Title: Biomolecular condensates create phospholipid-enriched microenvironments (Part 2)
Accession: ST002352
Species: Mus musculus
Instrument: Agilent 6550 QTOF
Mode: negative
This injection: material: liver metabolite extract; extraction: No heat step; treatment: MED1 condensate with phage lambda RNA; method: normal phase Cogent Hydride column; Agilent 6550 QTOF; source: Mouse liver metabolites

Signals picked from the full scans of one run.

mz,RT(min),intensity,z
648.331,22.89,7.5e3,-
648.823,22.90,3.7e4,-
796.803,22.90,3.3e4,1
376.910,22.90,2.9e4,1
770.806,22.90,2.2e4,-
510.877,22.90,2.0e4,-
707.840,22.90,1.5e4,-
575.874,22.90,1.5e4,-
752.799,22.90,1.4e4,-
397.911,22.90,1.3e4,-
814.810,22.90,1.3e4,1
376.395,22.90,1.2e4,-
661.839,22.90,1.2e4,-
583.849,22.90,1.2e4,-
366.391,22.90,1.1e4,-
480.877,22.90,9.9e3,-
500.376,22.90,9.7e3,-
434.391,22.90,9.2e3,-
772.805,22.90,9.1e3,-
450.386,22.90,8.8e3,-
716.828,22.90,8.4e3,-
643.838,22.90,7.4e3,-
274.935,22.92,4.9e4,-
260.956,22.92,4.4e4,-
173.958,22.92,4.3e4,-
378.913,22.92,4.3e4,-
293.892,22.92,3.4e4,-
285.989,22.92,3.0e4,-
690.834,22.92,3.0e4,-
512.910,22.92,2.5e4,-
378.943,22.92,2.3e4,-
613.853,22.92,1.7e4,-
465.873,22.92,1.6e4,-
680.846,22.92,1.6e4,-
397.918,22.92,1.3e4,-
696.824,22.92,1.1e4,-
354.909,22.92,1.0e4,-
767.813,22.92,8.1e3,-
750.808,22.92,7.6e3,-
467.908,22.92,7.2e3,-
453.892,22.93,3.2e4,-
275.936,22.93,2.9e4,-
546.847,22.93,2.1e4,1
375.903,22.93,2.1e4,-
769.809,22.93,2.0e4,-
277.932,22.93,2.0e4,-
479.872,22.93,1.8e4,-
375.396,22.93,1.7e4,-
710.836,22.93,1.7e4,1
410.884,22.93,1.5e4,-
419.920,22.93,1.5e4,-
518.852,22.93,1.4e4,-
115.921,22.93,1.1e4,-
615.885,22.93,1.1e4,-
457.881,22.93,1.1e4,-
470.866,22.93,1.0e4,-
428.885,22.93,1.0e4,-
577.871,22.93,9.9e3,-
604.350,22.93,9.7e3,-
95.980,22.93,9.0e3,-
488.375,22.93,8.3e3,-
340.897,22.93,7.9e3,-
448.388,22.93,7.6e3,-
636.836,22.93,6.9e3,-
602.869,22.95,4.9e4,-
666.832,22.95,4.2e4,1
406.903,22.95,4.1e4,-
601.872,22.95,3.8e4,-
361.899,22.95,3.3e4,-
795.805,22.95,3.2e4,-
647.826,22.95,3.1e4,-
605.861,22.95,2.5e4,-
606.862,22.95,2.3e4,-
706.843,22.95,2.3e4,-
649.823,22.95,2.1e4,-
553.863,22.95,1.9e4,-
496.902,22.95,1.9e4,-
287.955,22.95,1.6e4,-
61.018,22.95,1.5e4,-
798.801,22.95,1.4e4,1
679.847,22.95,1.4e4,-
468.904,22.95,1.4e4,-
478.872,22.95,1.3e4,-
900.777,22.95,1.3e4,-
663.839,22.95,1.3e4,-
434.889,22.95,1.2e4,-
414.878,22.95,1.2e4,-
622.829,22.95,9.7e3,-
635.332,22.95,8.4e3,2
699.819,22.95,7.3e3,-
464.925,22.95,7.1e3,-
586.860,22.97,4.8e4,-
561.861,22.97,4.5e4,-
363.933,22.97,3.6e4,-
665.835,22.97,3.5e4,-
187.974,22.97,2.9e4,-
294.890,22.97,2.8e4,-
381.977,22.97,2.0e4,-
709.835,22.97,1.9e4,-
288.951,22.97,1.8e4,-
449.898,22.97,1.5e4,-
491.870,22.97,1.3e4,-
709.323,22.97,1.0e4,1
470.367,22.97,9.6e3,-
419.377,22.97,8.2e3,-
523.890,22.97,7.9e3,-
568.857,22.97,7.5e3,-
247.941,22.98,3.8e4,-
405.904,22.98,2.9e4,-
366.928,22.98,2.5e4,-
363.897,22.98,2.0e4,-
570.845,22.98,1.8e4,-
306.909,22.98,1.7e4,-
511.913,22.98,1.7e4,-
605.348,22.98,1.6e4,1
492.369,22.98,1.6e4,-
324.918,22.98,1.3e4,-
529.886,22.98,1.3e4,-
366.891,22.98,1.2e4,-
810.816,22.98,1.2e4,-
480.369,22.98,1.2e4,-
717.827,22.98,1.0e4,-
669.832,22.98,8.9e3,-
532.862,22.98,8.6e3,-
708.324,22.98,8.1e3,-
687.824,22.98,7.8e3,-
274.969,22.98,7.6e3,-
608.860,22.98,7.5e3,-
719.822,22.98,7.3e3,-
347.936,22.98,7.3e3,-
314.905,22.98,7.3e3,-
262.954,22.98,7.0e3,-
509.374,22.98,6.9e3,-
442.871,23.00,4.7e4,1
407.940,23.00,3.2e4,-
312.903,23.00,2.3e4,-
392.929,23.00,1.9e4,-
438.882,23.00,1.7e4,-
600.874,23.00,1.5e4,-
616.880,23.00,1.3e4,-
809.818,23.00,1.3e4,-
168.989,23.00,1.0e4,-
596.843,23.00,9.8e3,-
718.828,23.00,9.3e3,-
783.820,23.00,9.0e3,-
658.837,23.00,8.4e3,-
664.837,23.02,2.1e4,-
646.830,23.02,1.4e4,-
813.811,23.02,1.4e4,-
418.378,23.02,1.3e4,-
585.862,23.02,1.1e4,-
554.865,23.02,1.1e4,-
673.825,23.02,1.0e4,-
155.948,23.02,1.0e4,-
404.902,23.02,9.6e3,-
513.902,23.02,9.4e3,-
353.392,23.02,9.2e3,-
540.362,23.02,8.0e3,-
584.853,23.02,7.8e3,-
578.867,23.02,6.9e3,-
311.903,23.03,2.6e4,-
318.889,23.03,2.3e4,-
552.863,23.03,1.5e4,-
492.869,23.03,1.5e4,1
422.919,23.03,1.3e4,-
612.855,23.03,1.3e4,-
899.779,23.03,1.2e4,-
607.862,23.03,1.1e4,-
615.850,23.03,9.9e3,-
681.845,23.03,9.1e3,-
421.918,23.03,9.1e3,-
901.776,23.03,8.5e3,-
700.818,23.03,8.2e3,-
621.837,23.03,7.7e3,-
558.863,23.05,2.3e4,-
466.870,23.05,2.2e4,-
437.932,23.05,1.9e4,-
794.807,23.05,1.8e4,-
708.836,23.05,1.8e4,-
559.865,23.05,1.6e4,-
542.855,23.05,1.5e4,-
428.382,23.05,1.4e4,-
426.898,23.05,1.4e4,-
662.837,23.05,1.3e4,-
374.899,23.05,1.3e4,-
388.894,23.05,1.1e4,-
261.956,23.05,8.5e3,-
646.873,23.05,8.0e3,-
514.891,23.05,7.2e3,-
563.858,23.07,2.8e4,-
603.867,23.07,2.5e4,-
306.962,23.07,2.5e4,-
304.927,23.07,2.3e4,-
812.811,23.07,1.2e4,-
294.944,23.07,1.1e4,-
689.835,23.07,1.0e4,-
170.019,23.07,7.6e3,-
199.954,23.07,7.6e3,-
645.834,23.07,7.5e3,-
331.960,23.07,7.2e3,-
